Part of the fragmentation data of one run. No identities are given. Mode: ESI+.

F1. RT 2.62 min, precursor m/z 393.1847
**very strong** 391.164	313.029	176.187	352.897	296.098	236.997	391.325	310.962	138.967	179.057	366.892	149.024	301.928	316.206

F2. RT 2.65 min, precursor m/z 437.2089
**very strong** 398.408	180.995	356.897	378.677	154.987	201.925	300.063	255.899	350.907	164.936	208.948	239.082	140.999	230.900

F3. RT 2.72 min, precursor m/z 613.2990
**very strong** 611.573	192.974	432.865	513.746	365.864	611.337	198.980	477.865	570.972	442.868	538.265	135.005	213.097	535.991

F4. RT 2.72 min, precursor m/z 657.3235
**very strong** 655.356	286.007	473.403	653.427	478.370	299.168	353.211	398.055	454.813	655.300	520.771	522.357	523.012	270.977

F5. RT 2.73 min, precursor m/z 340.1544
**very strong** 199.976	325.155	276.039	124.084	306.137	176.010	257.977	98.975	338.133	177.118	198.002	167.041	166.091	321.305

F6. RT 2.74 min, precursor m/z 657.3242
**very strong** 509.775	94.076	383.206	654.998	147.994	277.105	631.639	655.356	355.263	531.251	345.940	452.829	239.088	575.040

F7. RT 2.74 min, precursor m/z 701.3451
**very strong** 569.099	501.765	699.403	469.169	569.313	570.468	552.828	633.691	429.113	461.920	637.706	235.049	280.894	637.836

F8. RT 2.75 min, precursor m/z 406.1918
**very strong** 403.701	177.112	124.075	359.177	395.854	347.897	155.100	340.226	199.121	117.020	217.095	277.927	403.205	133.085

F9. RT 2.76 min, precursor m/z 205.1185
**medium** 200.903	115.967	196.133	163.982	179.124	171.122	139.893	140.145	182.990	180.059	166.083
**strong** 162.975	180.987
**very strong** 178.119

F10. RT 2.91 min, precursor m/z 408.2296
**medium** 338.192	406.222	372.233	357.205	140.055	304.171	339.197
**strong** 391.245	370.223	389.236	356.206	371.220
**very strong** 390.246	388.231

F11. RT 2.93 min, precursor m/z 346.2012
**medium** 158.119	267.101	287.210	286.202	268.107	202.004	344.291	286.110	133.062	116.073	304.103
**strong** 231.141	174.076
**very strong** 230.139

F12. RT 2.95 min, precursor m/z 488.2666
**very strong** 470.275	346.143	394.097	318.926	226.955	455.253	101.055	168.051	470.311	485.278	224.136	298.324	329.891	486.154

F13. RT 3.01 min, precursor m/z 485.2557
**strong** 470.289	466.326	448.302	337.260	471.295	475.753	415.198	431.380	319.247	117.967	338.243	479.149	430.292
**very strong** 413.265

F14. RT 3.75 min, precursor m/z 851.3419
**medium** 795.281	439.197	813.723	743.800	435.942	616.257	288.926	305.218	401.034	453.167	553.778	721.391
**strong** 438.200
**very strong** 437.195

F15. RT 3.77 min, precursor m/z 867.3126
**weak** 101.001	226.959	203.100	147.967	597.325
**medium** 437.196	721.990	755.559	611.844	614.431	786.913
**strong** 454.173	455.170
**very strong** 453.168

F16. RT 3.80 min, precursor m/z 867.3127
**medium** 455.169	437.190
**strong** 454.171
**very strong** 453.169

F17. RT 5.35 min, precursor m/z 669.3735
**very strong** 402.290	488.301	404.841	398.070	231.027	593.182	447.049	288.921	107.964	554.040	601.139	533.919	555.432	116.055

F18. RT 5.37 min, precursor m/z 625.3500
**very strong** 226.949	496.769	273.127	574.505	557.789	512.789	158.960	177.054	199.104	220.933	418.879	441.311	367.972	506.786

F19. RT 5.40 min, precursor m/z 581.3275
**very strong** 216.928	290.108	422.874	427.832	140.081	476.756	533.602	254.907	350.903	128.951	334.268	323.162	354.247	536.783

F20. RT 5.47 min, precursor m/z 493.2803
**strong** 203.024
**very strong** 188.056	288.915	145.024	464.010	486.171	288.863	268.952	314.114	364.859	414.262	453.087	200.102	401.668

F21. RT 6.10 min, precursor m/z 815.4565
**strong** 413.270	270.968	797.641	135.056	497.852	624.248	161.026	360.780	767.819	333.152	695.767	729.808
**very strong** 226.952	812.561

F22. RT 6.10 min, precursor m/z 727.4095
**very strong** 183.106	391.195	680.351	214.919	626.741	724.961	223.098	381.191	496.215	201.987	615.823	428.862	339.224	371.178

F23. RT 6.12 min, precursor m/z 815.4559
**strong** 550.832	506.841	758.068	419.178
**very strong** 622.172	639.970	698.690	168.067	716.355	727.343	294.939	718.861	681.827	746.202

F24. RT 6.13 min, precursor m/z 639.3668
**very strong** 375.196	287.145	156.072	526.834	184.109	578.812	635.477	591.900	395.874	553.306	419.182	465.319	569.185	387.159

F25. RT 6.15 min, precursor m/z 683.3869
**very strong** 226.959	135.055	141.061	608.247	156.074	488.896	132.996	644.585	597.334	390.818	572.681	587.782	182.017	359.202

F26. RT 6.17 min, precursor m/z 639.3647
**very strong** 507.167	637.324	200.959	507.122	635.511	531.058	267.170	186.089	399.780	463.029	380.243	365.199	233.971	498.918

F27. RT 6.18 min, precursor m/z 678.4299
**very strong** 305.163	366.218	163.117	628.746	546.143	247.216	337.274	640.070	121.065	385.294	540.918	546.757	226.948	221.096

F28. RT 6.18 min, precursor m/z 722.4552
**very strong** 677.007	371.189	191.109	441.298	502.717	528.749	479.236	718.999	134.093	500.818	493.249	460.839	641.370	177.128

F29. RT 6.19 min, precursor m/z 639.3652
**very strong** 369.898	216.922	481.775	330.926	553.304	391.203	503.106	528.932	240.920	337.113	599.350	506.970	174.035	323.792

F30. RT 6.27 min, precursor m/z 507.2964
**very strong** 165.087	156.082	459.515	171.063	421.233	184.125	382.191	504.017	305.288	435.852	379.107	357.827	394.268	434.390

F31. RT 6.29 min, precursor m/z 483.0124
**weak** 207.000	224.062	379.398	171.026
**medium** 450.070	451.062	188.056	179.003	427.077	425.082	359.199
**strong** 448.071
**very strong** 447.069	449.067

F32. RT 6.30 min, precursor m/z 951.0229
**weak** 389.112
**medium** 489.039	484.047	448.070	452.064
**strong** 447.068	486.045	483.047	451.065	450.067	488.043
**very strong** 485.042	449.066	487.039

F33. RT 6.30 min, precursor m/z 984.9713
**medium** 415.057	488.010	400.025	522.980	188.055	416.058	524.977	401.036
**strong** 491.002	389.107	490.003	417.053
**very strong** 487.008	489.006

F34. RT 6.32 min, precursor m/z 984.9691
**medium** 522.983	524.981	425.081	417.052	492.006	400.033	390.110
**strong** 491.003	415.055	389.109	490.009	488.010
**very strong** 489.004	487.005

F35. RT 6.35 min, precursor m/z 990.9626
**medium** 391.104	415.055	492.000	353.137	987.042	427.080	488.008	417.052	524.979
**strong** 490.010	487.009	389.106
**very strong** 489.006	491.004

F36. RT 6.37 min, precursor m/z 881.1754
**medium** 486.050	484.047	448.066	425.090	488.043	451.063	226.953	420.188
**strong** 449.063	419.186
**very strong** 485.040	487.042	483.045	447.065

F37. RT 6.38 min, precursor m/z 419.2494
**very strong** 293.139	148.173	259.994	142.063	235.056	149.022	302.797	381.133	171.069	246.819	223.134	320.225	333.153	334.214

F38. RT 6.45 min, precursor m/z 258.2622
**strong** 224.131
**very strong** 256.264	178.989	218.082	196.030	217.131	133.012	181.084	219.094	200.023	101.015	186.912	214.913	46.904

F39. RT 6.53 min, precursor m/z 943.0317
**medium** 487.034	241.083	450.068	451.062	391.107	318.297	488.041
**strong** 449.064	486.045	484.043	448.072
**very strong** 447.066	485.042	483.045

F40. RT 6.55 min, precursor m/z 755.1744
**medium** 484.051	448.068	450.073	451.064	425.093	293.176	179.003	204.006
**strong** 449.062	487.037	486.043
**very strong** 483.046	485.040	447.069

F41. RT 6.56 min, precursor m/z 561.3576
**weak** 415.044	486.999
**medium** 294.177	288.920
**very strong** 293.174

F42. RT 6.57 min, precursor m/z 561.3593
**medium** 294.179	483.047	487.004	492.837	271.186	425.098	528.506	181.011	340.156	208.229	334.203	133.094	206.962
**very strong** 293.174

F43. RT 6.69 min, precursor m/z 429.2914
**very strong** 390.974	226.948	154.069	158.967	178.886	215.021	186.915	255.864	413.286	227.990	358.150	309.927	366.301	362.286

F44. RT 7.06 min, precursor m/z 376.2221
**very strong** 374.236	136.112	114.138	338.905	358.116	363.389	199.110	299.195	305.924	370.856	96.121	266.149	170.114	302.246

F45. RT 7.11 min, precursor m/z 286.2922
**medium** 241.940
**strong** 219.171	168.000	284.296	269.044	267.167	176.983	268.297	262.042	66.883	220.932	269.296	235.211
**very strong** 284.331

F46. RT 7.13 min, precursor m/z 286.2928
**strong** 173.149	209.204	183.033	283.891	229.936	284.777	243.242	98.067	269.233	227.916	212.888
**very strong** 284.327

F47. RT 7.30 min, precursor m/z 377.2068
**very strong** 315.000	374.225	317.134	267.170	342.064	264.124	313.190	277.138	287.312	280.231	333.861	337.179	375.255	301.144

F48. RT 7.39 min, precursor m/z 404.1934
**very strong** 302.211	334.859	235.111	301.199	212.131	322.905	372.226	323.234	383.195	148.971	312.923	364.898	224.068	280.121

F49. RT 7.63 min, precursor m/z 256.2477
**strong** 123.119	253.026	185.936	224.199	204.854	216.919	158.162	175.029	225.189	185.991	100.077
**very strong** 213.914	240.268	211.994

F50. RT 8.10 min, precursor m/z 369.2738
**very strong** 327.247	350.281	290.909	281.181	299.206	307.853	327.193	367.312	311.302	322.916	142.972	283.100	344.173	281.913

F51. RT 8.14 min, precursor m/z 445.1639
**very strong** 434.663	299.284	316.322	443.319	226.958	304.923	144.011	311.161	419.190	279.152	362.928	155.178	255.215	288.006

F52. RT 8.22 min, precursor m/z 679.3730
**very strong** 227.958	408.361	219.173	481.277	541.788	376.156	565.842	305.187	438.231	543.991	560.538	584.398	267.118	318.904

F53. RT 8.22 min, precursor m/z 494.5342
**very strong** 288.915	441.926	220.948	348.688	158.962	236.908	243.285	432.347	235.083	469.104	270.315	345.214	425.013	226.944

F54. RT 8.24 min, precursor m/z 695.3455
**strong** 692.457	288.911	626.936	326.905	416.278	462.866	490.838	216.924	362.925	514.418	220.933	687.498	200.953
**very strong** 226.956

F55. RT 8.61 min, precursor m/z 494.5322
**very strong** 226.954	475.219	188.106	288.923	431.677	283.814	492.568	175.068	283.331	489.802	377.226	362.917	405.811	424.877

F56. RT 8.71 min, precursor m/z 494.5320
**very strong** 288.923	270.319	181.006	226.955	479.385	369.225	340.065	220.930	422.882	430.905	304.187	472.996	158.967	235.129

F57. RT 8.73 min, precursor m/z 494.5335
**strong** 293.962	151.119	311.861	331.223
**very strong** 242.284	288.922	492.349	226.950	413.275	350.993	277.105	202.126	135.053	220.934

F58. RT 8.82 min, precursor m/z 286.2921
**weak** 112.015	219.173	268.297	116.105	156.948	87.951	235.028	176.990
**medium** 220.937	159.798	284.199	266.851	246.209
**very strong** 284.295

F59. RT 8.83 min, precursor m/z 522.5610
**strong** 191.106	253.865	340.075	119.982	268.300	272.321	520.548
**very strong** 519.307	135.055	233.186	218.114	315.947	507.534	519.340

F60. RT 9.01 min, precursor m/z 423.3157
**strong** 266.153	233.134	395.830	167.031	295.181	288.960	385.927	313.204	220.930	353.267
**very strong** 288.927	385.133

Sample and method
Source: Cyanobacteria
Acquired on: maXis
Preparation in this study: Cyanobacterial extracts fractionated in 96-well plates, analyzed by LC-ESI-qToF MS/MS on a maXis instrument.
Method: LC-ESI-qToF MS/MS, maXis
Dataset: Cyanobacteria
MassIVE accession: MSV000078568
